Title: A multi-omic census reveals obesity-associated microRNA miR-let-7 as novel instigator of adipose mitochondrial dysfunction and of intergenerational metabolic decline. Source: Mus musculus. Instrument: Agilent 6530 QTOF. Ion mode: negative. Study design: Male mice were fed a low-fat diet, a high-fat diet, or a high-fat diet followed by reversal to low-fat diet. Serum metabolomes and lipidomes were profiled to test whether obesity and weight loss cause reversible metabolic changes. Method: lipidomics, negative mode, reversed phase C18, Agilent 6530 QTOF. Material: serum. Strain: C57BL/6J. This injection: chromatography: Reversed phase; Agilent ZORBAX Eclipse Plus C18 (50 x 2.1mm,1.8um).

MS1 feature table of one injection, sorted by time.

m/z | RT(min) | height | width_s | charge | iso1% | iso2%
130.944 | 2.22 | 1.1e3 | 29 | - | - | -
337.216 | 2.24 | 1.2e3 | 4 | - | - | -
159.976 | 2.25 | 2.3e3 | 31 | - | - | -
703.002 | 2.25 | 1.2e3 | 17 | - | - | -
299.257 | 2.26 | 2.8e3 | 9 | - | - | -
223.140 | 2.26 | 1.2e3 | 7 | - | - | -
966.002 | 2.26 | 1.2e3 | 9 | - | - | -
455.105 | 2.26 | 1.1e3 | 20 | - | - | -
805.986 | 2.27 | 2.5e3 | 5 | 1 | 27 | -
1647.992 | 2.28 | 1.5e3 | 7 | 1 | 43 | -
219.004 | 2.28 | 1.4e3 | 6 | - | - | -
709.019 | 2.28 | 1.2e3 | 25 | - | - | -
389.289 | 2.29 | 3.3e3 | 31 | - | - | -
523.228 | 2.29 | 1.8e3 | 9 | 1 | 35 | -
146.971 | 2.29 | 1.4e3 | 25 | - | - | -
517.210 | 2.29 | 1.3e3 | 7 | - | - | -
520.904 | 2.29 | 1.2e3 | 4 | - | - | -
381.246 | 2.29 | 1.1e3 | 4 | - | - | -
441.230 | 2.30 | 3.4e3 | 10 | 1 | 34 | -
233.027 | 2.30 | 2.4e3 | 30 | - | - | -
983.011 | 2.30 | 2.2e3 | 6 | 1 | 29 | -
627.017 | 2.30 | 2.0e3 | 30 | - | - | -
520.911 | 2.30 | 1.5e3 | 4 | - | - | -
301.002 | 2.30 | 1.3e3 | 3 | - | - | -
1062.020 | 2.30 | 1.1e3 | 8 | - | - | -
269.087 | 2.30 | 1.1e3 | 4 | - | - | -
197.963 | 2.31 | 2.7e3 | 47 | - | - | -
217.122 | 2.31 | 2.0e3 | 13 | - | - | -
300.009 | 2.31 | 1.5e3 | 64 | - | - | -
283.036 | 2.31 | 1.4e3 | 12 | - | - | -
435.209 | 2.31 | 1.3e3 | 6 | - | - | -
255.010 | 2.31 | 1.3e3 | 8 | - | - | -
656.884 | 2.31 | 1.2e3 | 6 | - | - | -
423.150 | 2.31 | 1.7e3 | 3 | - | - | -
792.858 | 2.32 | 1.1e3 | 8 | - | - | -
555.338 | 2.33 | 1.2e3 | 8 | - | - | -
413.200 | 2.34 | 1.2e3 | 4 | - | - | -
545.014 | 2.35 | 2.5e3 | 63 | - | - | -
383.219 | 2.36 | 1.9e3 | 10 | 1 | 34 | -
265.214 | 2.36 | 1.6e3 | 4 | - | - | -
632.360 | 2.36 | 1.2e3 | 8 | - | - | -
311.169 | 2.36 | 1.3e3 | 10 | - | - | -
305.218 | 2.38 | 1.8e3 | 13 | - | - | -
181.071 | 2.38 | 1.6e3 | 38 | - | - | -
314.980 | 2.39 | 1.2e3 | 12 | - | - | -
282.253 | 2.40 | 1.2e3 | 5 | - | - | -
435.198 | 2.40 | 1.1e3 | 4 | - | - | -
352.211 | 2.41 | 1.2e3 | 6 | - | - | -
221.011 | 2.41 | 1.2e3 | 3 | - | - | -
422.137 | 2.41 | 1.7e3 | 13 | - | - | -
821.222 | 2.41 | 1.4e3 | 12 | - | - | -
663.231 | 2.42 | 2.3e3 | 10 | 1 | 35 | -
745.235 | 2.42 | 1.2e3 | 10 | - | - | -
569.201 | 2.42 | 1.1e3 | 8 | - | - | -
1174.220 | 2.43 | 2.9e3 | 8 | 1 | 38 | -
594.349 | 2.43 | 1.9e3 | 6 | 1 | 62 | -
805.627 | 2.43 | 1.9e3 | 5 | 1 | 65 | -
1045.622 | 2.43 | 1.6e3 | 5 | 1 | 58 | -
933.420 | 2.43 | 1.5e3 | 6 | - | - | -
553.422 | 2.43 | 1.4e3 | 4 | - | - | -
375.191 | 2.43 | 1.3e3 | 6 | - | - | -
311.174 | 2.44 | 3.0e3 | 10 | 1 | 24 | -
349.207 | 2.44 | 2.7e3 | 7 | 1 | 32 | -
433.202 | 2.44 | 2.4e3 | 8 | 1 | 27 | -
395.239 | 2.44 | 2.3e3 | 8 | - | - | -
447.230 | 2.44 | 2.3e3 | 8 | - | - | -
887.631 | 2.44 | 2.1e3 | 5 | 1 | 53 | -
605.407 | 2.44 | 2.0e3 | 5 | 1 | 45 | -
401.135 | 2.44 | 1.7e3 | 24 | - | - | -
171.100 | 2.44 | 1.6e3 | 4 | - | - | -
515.203 | 2.44 | 1.6e3 | 7 | - | - | -
881.613 | 2.44 | 1.2e3 | 4 | 1 | 62 | -
635.421 | 2.44 | 1.1e3 | 5 | - | - | -
471.195 | 2.45 | 2.6e3 | 8 | - | - | -
851.419 | 2.45 | 2.6e3 | 5 | 1 | 58 | -
823.512 | 2.45 | 1.9e3 | 5 | 1 | 50 | -
352.206 | 2.45 | 1.8e3 | 8 | - | - | -
454.118 | 2.45 | 1.6e3 | 47 | - | - | -
595.339 | 2.45 | 1.6e3 | 4 | - | - | -
336.372 | 2.45 | 1.6e3 | 6 | - | - | -
806.440 | 2.45 | 1.2e3 | 9 | - | - | -
563.286 | 2.45 | 1.1e3 | 9 | - | - | -
1015.425 | 2.45 | 1.1e3 | 5 | 1 | 65 | -
435.189 | 2.45 | 1.1e3 | 4 | - | - | -
769.416 | 2.46 | 3.1e3 | 6 | 1 | 44 | -
523.259 | 2.46 | 2.0e3 | 6 | - | - | -
857.436 | 2.46 | 1.9e3 | 6 | - | - | -
711.313 | 2.46 | 1.4e3 | 9 | - | - | -
651.199 | 2.46 | 1.4e3 | 9 | - | - | -
969.634 | 2.46 | 1.4e3 | 5 | 1 | 71 | -
393.181 | 2.46 | 1.3e3 | 7 | - | - | -
963.618 | 2.46 | 1.3e3 | 4 | 1 | 78 | 46
733.204 | 2.46 | 1.2e3 | 10 | - | - | -
256.232 | 2.46 | 3.4e3 | 8 | 1 | 17 | -
321.205 | 2.46 | 3.0e3 | 9 | - | - | -
639.403 | 2.46 | 2.4e3 | 10 | 1 | 50 | -
494.213 | 2.46 | 2.1e3 | 6 | - | - | -
391.256 | 2.46 | 2.1e3 | 10 | 1 | 35 | 50
477.240 | 2.46 | 1.7e3 | 7 | - | - | -
485.210 | 2.46 | 1.3e3 | 9 | - | - | -
